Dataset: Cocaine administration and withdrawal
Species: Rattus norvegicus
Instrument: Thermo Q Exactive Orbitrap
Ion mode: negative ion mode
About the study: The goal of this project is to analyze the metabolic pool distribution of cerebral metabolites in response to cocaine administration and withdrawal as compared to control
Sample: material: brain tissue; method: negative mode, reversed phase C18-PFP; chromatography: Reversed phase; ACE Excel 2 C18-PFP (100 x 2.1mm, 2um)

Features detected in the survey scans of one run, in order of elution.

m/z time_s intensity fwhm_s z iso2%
130.0 83 6.6e5 2 1 1
818.3 83 3.5e5 2 1 -
899.4 84 3.7e5 2 1 7
278.1 84 3.0e5 2 1 2
980.5 84 2.8e5 2 1 4
557.1 84 1.5e5 2 1 7
318.0 85 8.8e4 2 1 6
521.8 86 1.7e5 2 1 7
243.1 86 1.1e6 2 1 2
486.9 86 5.6e5 2 1 4
111.0 86 4.0e5 2 - -
393.1 86 6.8e4 2 1 12
133.1 86 8.5e5 2 1 -
377.0 86 7.0e4 2 1 -
130.0 87 9.3e5 2 1 -
374.0 87 8.3e4 2 1 7
553.8 87 5.1e4 1 1 14
462.0 87 1.0e5 2 1 6
310.0 87 7.3e4 2 1 9
218.1 88 1.5e6 2 1 2
437.0 88 4.1e5 2 1 4
257.1 88 9.1e4 2 1 -
476.0 88 7.3e4 2 1 -
204.1 89 8.3e4 2 1 -
384.2 89 8.2e4 2 1 -
247.1 90 7.3e4 2 1 7
443.2 91 2.5e5 2 1 6
314.1 92 6.8e4 2 1 -
405.2 93 2.2e5 2 1 4
673.1 93 1.3e5 2 1 10
267.1 94 2.4e6 2 1 2
535.0 94 3.4e5 2 1 6
802.9 94 2.3e5 2 1 10
275.1 94 1.4e5 2 1 4
802.2 94 6.8e4 2 - -
429.2 95 1.1e5 2 1 4
283.1 96 1.9e5 3 1 3
380.2 96 1.2e5 2 1 5
282.1 97 6.9e5 2 - -
412.1 97 8.8e4 2 1 8
